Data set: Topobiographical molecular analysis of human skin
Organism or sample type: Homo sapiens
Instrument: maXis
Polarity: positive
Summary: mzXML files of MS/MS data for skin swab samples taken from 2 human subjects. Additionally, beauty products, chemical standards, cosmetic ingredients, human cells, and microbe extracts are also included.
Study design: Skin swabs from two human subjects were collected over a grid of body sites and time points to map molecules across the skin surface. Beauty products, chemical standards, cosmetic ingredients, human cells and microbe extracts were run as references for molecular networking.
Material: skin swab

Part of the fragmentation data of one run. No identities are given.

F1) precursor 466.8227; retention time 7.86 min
m/z = 115.112 117.092 173.154 174.156 175.132 185.132 214.154 215.156 231.196 233.165 243.176 272.196 272.696 273.166 289.232 290.238 301.220 330.236 330.743 348.278 359.759 369.258 370.267 371.241 429.286 447.288 455.329 455.830 456.330 457.834 463.841 464.342 464.842 466.821
intensity = 243 99 270 90 51 181 230 70 128 49 197 169 57 57 57 49 75 118 58 54 76 64 63 54 109 82 157 376 130 51 342 303 163 1000

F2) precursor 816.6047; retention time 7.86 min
m/z = 109.100 115.111 158.018 173.152 189.126 192.077 227.200 228.202 231.191 272.184 341.099 366.164 373.220 447.328 455.209 463.360 505.358 515.309 621.285 624.371 633.581 687.785 749.535 750.531 775.551 797.570 811.522 814.588 816.606
intensity = 92 84 80 138 73 73 123 80 77 77 77 77 103 77 80 73 54 77 77 80 77 73 111 54 107 50 80 157 1000

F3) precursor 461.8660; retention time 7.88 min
m/z = 115.111 117.090 173.154 174.157 175.133 185.134 214.154 231.196 233.176 243.175 269.720 272.199 272.698 289.237 301.221 301.720 330.240 383.310 429.279 430.290 452.849 453.351 453.851 455.327 455.832 456.331 461.869
intensity = 248 105 504 93 148 118 195 237 148 201 61 96 91 65 152 55 69 96 65 52 550 254 133 1000 342 103 118

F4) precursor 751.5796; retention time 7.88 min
m/z = 101.057 107.967 115.111 116.080 117.098 149.130 173.153 231.194 233.174 305.145 311.215 327.760 338.106 365.145 429.271 434.110 481.378 485.256 487.254 505.727 511.318 559.344 625.997 692.339 737.509 738.633 739.314 743.557 746.046 749.539 749.947 751.573
intensity = 50 50 53 111 66 50 198 77 55 50 53 55 55 47 53 50 53 50 66 50 55 55 58 66 71 61 58 53 50 486 50 1000

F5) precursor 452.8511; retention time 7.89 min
m/z = 115.111 117.090 133.086 159.140 173.154 174.156 175.132 185.134 203.161 214.156 231.194 232.200 233.177 234.179 241.200 243.177 249.211 251.190 269.720 270.222 272.198 289.233 291.214 298.741 299.237 327.764 328.258 347.279 349.257 405.322 429.280 444.335 445.319 452.852
intensity = 535 178 85 109 1000 134 185 136 100 394 192 98 183 116 143 203 91 89 305 156 167 234 232 189 85 96 91 118 78 94 78 176 82 376

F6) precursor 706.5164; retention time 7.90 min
m/z = 144.077 159.102 221.142 227.131 245.191 296.247 328.754 335.198 359.868 365.136 402.783 428.766 452.870 542.436 547.972 655.354 686.536 699.504 702.551 703.453 703.567 704.456 704.643 706.515
intensity = 108 90 108 108 108 108 108 99 104 377 113 108 99 85 94 104 132 94 118 118 94 94 75 1000

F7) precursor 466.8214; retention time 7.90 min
m/z = 115.113 118.098 157.108 173.152 174.157 175.133 185.138 214.156 231.191 233.178 243.177 249.208 269.264 272.196 301.219 301.719 302.218 328.260 330.746 332.206 367.912 371.238 420.091 429.271 449.380 455.325 455.828 456.327 463.839 464.348 464.848 465.311 466.819
intensity = 199 85 73 353 104 88 139 382 92 101 170 82 73 133 126 139 126 85 76 95 76 107 79 76 85 357 275 259 511 284 303 123 1000

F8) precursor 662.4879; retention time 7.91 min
m/z = 117.091 125.097 134.088 145.122 175.136 180.056 188.094 199.167 217.180 222.138 233.178 244.168 269.291 288.990 289.242 291.696 295.184 295.228 311.997 321.234 325.234 337.276 338.135 388.162 408.316 492.376 531.909 627.230 641.493 642.504 642.532 643.558 658.531 659.543 660.238 662.486
intensity = 33 35 49 176 33 32 37 33 74 32 32 35 35 40 47 33 35 33 39 35 33 39 33 32 32 33 32 35 52 42 112 33 70 85 37 1000

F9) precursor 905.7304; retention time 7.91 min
m/z = 115.072 115.111 116.117 117.092 159.139 173.117 173.153 174.156 175.133 176.137 231.153 231.194 232.159 232.194 233.173 263.077 289.237 291.216 347.280 348.280 406.326 407.303 423.328 463.362 521.399 545.359 564.854 581.446 621.404 679.944 697.538 887.661 888.667 889.667 902.670 903.679
intensity = 76 192 93 318 70 64 1000 262 155 61 67 644 64 140 233 64 309 248 102 108 90 73 73 93 93 64 73 79 82 70 93 414 280 143 155 96

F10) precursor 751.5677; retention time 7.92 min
m/z = 115.111 117.093 133.090 173.154 224.156 231.164 231.192 238.887 309.142 324.901 328.919 335.187 337.105 356.782 365.134 371.243 393.827 482.259 487.333 545.317 613.371 687.461 711.719 743.083 743.562 747.037 749.421 749.486 751.572
intensity = 227 104 65 172 52 55 60 60 52 62 55 57 52 52 70 49 57 49 49 60 52 52 62 60 91 57 65 107 1000

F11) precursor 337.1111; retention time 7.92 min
m/z = 151.093
intensity = 1000

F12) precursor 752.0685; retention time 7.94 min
m/z = 101.095 115.071 115.110 116.114 173.152 174.156 175.134 228.887 231.194 233.177 311.217 321.298 337.099 340.181 357.247 369.254 385.230 385.819 427.306 443.853 485.351 531.386 543.369 601.440 621.408 641.880 653.248 722.041 724.468 743.555 749.054 749.498 750.504 752.076
intensity = 41 45 84 52 82 78 76 65 43 48 48 45 50 43 45 41 45 63 52 43 43 43 45 41 41 56 41 50 52 54 56 56 52 1000

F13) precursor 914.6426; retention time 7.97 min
m/z = 98.107 127.073 127.111 133.086 228.196 233.063 233.172 243.941 270.709 309.187 311.294 312.299 328.746 393.062 529.269 531.368 635.323 729.341 775.558 897.613 898.617 899.681 909.636 910.654 911.653 912.637 914.645
intensity = 90 75 71 86 75 79 79 71 75 102 1000 237 79 71 64 71 86 71 49 120 102 64 158 188 184 128 854

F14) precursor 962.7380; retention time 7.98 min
m/z = 115.118 117.091 171.141 173.152 223.202 231.191 311.292 312.297 337.893 369.775 406.366 604.809 623.323 632.160 651.039 854.573 885.223 910.104 945.699 960.576 962.731
intensity = 83 67 63 159 70 76 435 175 76 67 63 60 63 63 76 92 76 63 143 60 1000

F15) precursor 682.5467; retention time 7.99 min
m/z = 96.083 133.085 143.112 163.067 167.177 177.111 179.107 215.094 218.175 239.152 253.115 279.201 289.199 301.037 309.209 311.295 337.103 339.326 345.874 365.128 366.139 383.355 415.253 423.332 489.405 516.333 529.275 539.285 603.406 621.512 637.952 647.503 665.516 666.524 667.526 682.546
intensity = 43 64 41 62 41 39 52 49 41 52 41 41 54 41 41 41 109 118 45 109 58 60 103 41 43 45 41 41 56 49 43 41 373 148 71 1000

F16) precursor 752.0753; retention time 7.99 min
m/z = 115.113 117.091 173.154 175.134 217.181 233.173 243.176 270.222 301.206 330.739 337.111 359.276 368.259 429.278 478.660 501.866 531.363 541.799 692.198 735.432 736.510 743.065 743.561 744.070 748.508 749.406 749.482 750.412 750.491 752.077
intensity = 140 116 133 75 53 77 51 51 56 56 75 51 63 92 51 58 51 56 51 58 51 157 99 58 65 70 80 75 75 1000

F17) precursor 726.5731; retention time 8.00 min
m/z = 107.037 109.104 110.103 133.087 174.124 177.111 178.114 205.139 258.249 265.165 283.266 284.911 298.740 305.100 309.192 310.314 339.326 363.312 365.135 383.359 384.355 454.823 459.277 472.766 521.410 572.802 598.775 621.505 640.520 670.464 699.540 709.538 710.550 724.358 724.557 726.569
intensity = 39 30 34 83 31 66 36 41 31 45 36 33 33 33 49 33 22 30 78 23 25 30 56 31 34 34 36 55 30 33 31 213 99 28 28 1000

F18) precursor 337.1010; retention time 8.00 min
m/z = 198.991 287.043 296.792 337.104
intensity = 33 33 42 1000

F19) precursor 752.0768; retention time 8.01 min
m/z = 115.112 116.112 117.090 173.154 174.157 231.195 233.176 235.196 288.149 291.245 313.210 445.311 457.370 480.386 487.315 611.437 627.435 661.450 705.014 744.555 750.404 750.491 752.073
intensity = 227 65 95 197 105 178 105 57 59 57 54 59 57 54 95 54 76 54 59 78 86 89 1000

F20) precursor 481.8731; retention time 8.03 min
m/z = 115.112 117.091 159.136 173.153 175.133 214.159 231.192 232.197 233.177 234.176 243.173 250.203 269.720 270.216 272.194 289.236 298.741 299.244 309.228 327.762 330.243 347.276 349.258 405.323 406.321 408.308 463.402 464.400 465.413 481.874
intensity = 287 287 104 1000 158 143 448 209 245 197 260 104 436 173 218 191 149 119 110 137 119 236 152 170 110 104 794 173 107 504

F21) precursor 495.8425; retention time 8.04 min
m/z = 115.112 117.091 173.154 174.157 185.136 214.154 231.195 243.176 244.163 272.196 272.697 273.170 301.215 302.225 311.214 330.239 359.257 371.236 429.283 484.347 484.850 485.349 485.852 492.862 493.364 493.865 495.841
intensity = 196 81 382 52 108 344 87 430 54 212 106 69 170 56 87 81 67 64 57 842 623 421 60 987 833 387 1000

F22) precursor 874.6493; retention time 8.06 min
m/z = 147.049 173.152 207.052 231.195 249.996 262.171 311.295 312.295 313.302 326.986 345.131 437.916 557.761 705.368 728.359 749.468 833.592 857.617 870.162 871.616 872.638 873.020 874.643
intensity = 74 64 61 61 64 64 609 250 61 64 64 67 61 61 80 67 119 80 70 48 93 70 1000

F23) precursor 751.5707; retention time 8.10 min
m/z = 95.090 115.075 115.108 117.092 173.153 175.132 231.194 279.221 309.278 337.090 359.758 397.786 445.815 463.346 464.380 487.983 501.359 503.366 571.403 617.331 641.310 729.915 743.563 747.026 747.522 748.529 749.390 749.428 749.535 750.016 751.572
intensity = 38 35 83 57 87 52 55 43 37 37 38 38 37 50 37 37 55 37 38 70 37 38 95 43 102 128 75 67 107 57 1000

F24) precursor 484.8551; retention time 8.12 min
m/z = 115.111 117.092 140.885 173.154 174.155 175.133 185.133 214.155 215.144 231.193 233.174 241.199 243.176 249.206 269.718 270.230 272.196 273.204 289.235 291.213 292.223 301.217 307.254 327.763 330.235 347.278 349.256 387.274 407.306 481.870 482.369 482.868 483.355 484.848
intensity = 350 224 92 1000 92 146 173 388 85 497 374 116 269 112 116 160 95 99 136 143 126 92 136 139 95 92 112 122 105 299 177 255 194 156

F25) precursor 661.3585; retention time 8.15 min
m/z = 135.117 142.943 160.120 210.139 243.119 265.102 283.117 298.706 335.224 335.759 337.105 365.133 409.321 422.347 541.405 541.869 542.415 543.414 557.413 578.411 581.465 582.505 607.912 658.496 658.535 659.470 661.355
intensity = 76 92 80 80 157 104 64 88 88 100 52 52 84 92 305 80 64 64 96 96 60 52 96 68 72 394 1000

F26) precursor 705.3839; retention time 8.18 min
m/z = 102.067 107.006 133.026 160.951 214.153 216.101 224.067 235.110 239.084 283.115 302.211 302.833 313.207 321.113 321.216 337.109 365.140 366.136 548.097 553.758 585.431 586.426 587.432 601.425 603.451 604.378 604.477 605.439 606.464 687.065 701.529 702.867 705.381
intensity = 61 61 59 61 61 53 78 67 106 56 53 59 53 56 61 59 284 97 70 53 234 128 59 39 61 53 70 59 53 67 53 53 1000

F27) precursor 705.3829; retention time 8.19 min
m/z = 105.033 117.093 142.939 149.011 175.133 228.875 230.197 237.073 239.089 265.096 279.268 284.810 287.154 309.128 343.154 362.280 365.132 366.121 371.087 405.302 451.323 541.406 542.164 582.494 585.432 586.308 586.438 587.434 603.427 605.456 625.435 625.508 626.483 626.522 671.502 705.383
intensity = 38 38 47 31 35 31 36 22 80 52 31 30 33 28 31 35 275 30 31 46 35 75 31 24 386 35 111 25 33 30 33 30 41 44 27 1000

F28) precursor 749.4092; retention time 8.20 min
m/z = 101.095 115.111 117.091 173.151 185.133 195.064 214.154 215.149 231.199 233.179 239.095 241.201 250.197 251.189 269.717 270.224 281.231 289.229 298.741 301.209 327.763 405.293 482.391 570.448 585.419 621.407 629.462 647.462 648.467 649.475 670.552 706.081 728.559 743.051 743.565 749.408
intensity = 53 90 88 113 67 53 143 53 94 83 88 127 67 85 92 71 58 81 88 62 58 71 55 55 81 60 399 74 120 113 60 58 74 83 90 1000

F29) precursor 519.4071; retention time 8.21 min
m/z = 115.110 117.091 173.153 174.153 175.132 176.135 177.091 214.157 231.195 233.171 241.202 243.175 250.198 269.721 272.197 289.238 290.224 298.741 301.212 311.298 327.762 328.265 347.277 356.780 510.893 511.394 511.895 512.393 512.892 513.368 513.874 514.371 514.869 517.264 517.339 519.406
intensity = 110 133 404 65 88 84 161 93 232 202 77 77 73 191 136 69 71 170 73 84 73 118 65 86 1000 787 280 110 71 460 198 101 75 73 77 817

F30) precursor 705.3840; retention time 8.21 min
m/z = 109.097 131.009 142.938 159.080 159.112 185.049 193.046 195.057 199.094 221.083 243.125 249.182 263.128 265.102 283.112 299.056 301.161 325.230 353.215 361.263 362.055 365.132 366.139 381.924 405.289 496.141 562.409 585.433 586.437 592.293 604.444 606.437 626.529 659.467 701.524 705.381
intensity = 35 32 55 32 35 35 32 40 45 32 50 37 35 64 82 33 35 42 33 35 35 142 82 48 37 35 37 169 144 35 75 42 45 35 37 1000

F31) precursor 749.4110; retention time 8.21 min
m/z = 111.050 115.112 117.092 173.153 231.155 231.196 233.171 239.087 243.176 269.718 270.220 283.112 290.726 293.247 301.050 306.734 327.768 356.778 357.274 358.263 373.201 405.320 422.348 429.284 555.424 586.422 626.517 629.457 630.462 631.478 648.473 670.533 696.924 743.051 743.563 749.410
intensity = 51 70 67 195 47 107 76 65 47 88 47 51 45 42 47 43 78 60 42 42 42 47 67 42 43 43 43 240 87 51 78 72 49 72 74 1000

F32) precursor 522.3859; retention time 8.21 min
m/z = 115.112 117.090 173.154 174.156 175.129 214.153 231.196 241.199 243.175 270.219 272.195 289.235 291.212 298.739 301.217 302.206 311.294 327.762 330.241 347.276 405.328 510.892 511.393 511.892 512.396 513.369 513.870 514.368 514.884 519.405 519.907 520.402 522.381
intensity = 189 205 552 127 166 117 316 210 143 174 174 122 114 101 163 117 259 161 104 106 104 852 746 409 145 839 464 264 137 572 565 280 1000

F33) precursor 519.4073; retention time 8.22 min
m/z = 115.112 117.091 173.153 174.158 175.132 185.134 214.154 231.196 232.199 233.175 241.199 243.176 269.717 270.223 272.197 289.237 298.739 301.217 301.716 311.292 327.763 330.238 347.280 356.778 357.284 388.276 405.324 505.413 510.891 511.393 511.894 512.397 513.369 513.872 514.369 519.404
intensity = 199 133 428 38 91 35 61 189 34 99 43 50 188 51 89 56 83 58 32 60 87 43 58 42 42 35 37 44 1000 600 165 50 383 233 56 729

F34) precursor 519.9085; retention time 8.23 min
m/z = 115.112 117.091 173.154 174.156 175.132 214.156 231.197 233.176 243.176 269.720 272.195 272.701 289.237 291.216 298.739 299.242 301.217 311.291 327.762 328.265 330.236 347.279 356.780 359.255 414.814 510.891 511.395 511.895 512.400 513.370 513.869 514.374 519.907
intensity = 175 79 312 48 49 108 153 87 114 183 113 41 60 47 107 42 60 62 92 49 77 43 72 45 44 1000 668 213 61 489 260 105 412

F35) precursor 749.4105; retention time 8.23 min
m/z = 115.113 153.091 159.139 173.152 175.136 185.136 212.176 214.152 215.167 231.194 232.194 233.175 239.086 241.197 243.173 250.201 251.186 270.218 272.203 289.241 298.738 301.220 309.129 327.762 386.319 387.297 441.067 448.316 466.343 629.463 630.451 647.462 648.483 743.069 743.560 749.407
intensity = 70 73 64 348 70 76 70 116 76 168 113 88 131 64 159 122 104 131 73 104 79 70 64 67 70 76 67 70 113 201 149 119 85 113 119 1000

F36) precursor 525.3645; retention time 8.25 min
m/z = 115.111 173.154 174.157 175.132 185.137 214.154 231.194 243.176 272.193 272.702 289.235 301.220 301.719 330.239 330.739 331.238 371.245 429.284 513.368 513.872 514.372 514.870 515.385 521.881 522.384 522.886 523.391 525.363
intensity = 118 187 42 41 42 119 94 121 98 73 54 48 50 37 40 50 39 40 230 476 259 97 48 569 1000 635 227 441

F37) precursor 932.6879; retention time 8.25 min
m/z = 107.967 173.151 175.133 181.012 189.110 232.096 236.160 269.158 283.263 295.235 309.271 375.005 707.466 891.642 929.671 932.688
intensity = 116 100 88 84 80 100 80 84 76 76 76 100 88 159 80 1000

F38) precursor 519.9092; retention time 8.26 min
m/z = 115.112 116.115 117.091 173.154 174.157 175.132 214.155 231.196 233.174 241.201 243.176 269.719 270.220 272.197 289.236 291.217 298.740 299.242 301.218 327.762 330.239 347.279 356.782 405.321 510.892 511.394 511.896 512.397 513.369 513.872 514.372 519.907
intensity = 136 21 70 254 40 33 62 99 43 33 62 107 28 67 37 21 75 26 41 48 30 34 23 26 1000 626 194 60 387 188 65 381

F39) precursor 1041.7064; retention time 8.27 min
m/z = 217.973 239.038 529.298 532.849 544.863 595.370 604.823 994.268 1037.266 1041.702
intensity = 69 60 69 66 72 63 69 63 66 1000

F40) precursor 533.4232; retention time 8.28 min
m/z = 95.084 117.091 173.154 189.151 231.196 243.172 249.067 251.164 272.190 281.188 289.081 290.232 309.719 347.277 365.135 405.257 406.338 493.338 501.564 521.366 521.858 522.360 523.860 524.912 525.412 526.425 529.868 530.373 530.845 530.873 531.281 531.342 531.363 531.830 533.421
intensity = 128 102 291 102 107 102 173 245 102 128 102 107 117 107 112 112 112 112 102 133 168 143 138 153 194 138 209 469 377 306 102 158 209 168 1000
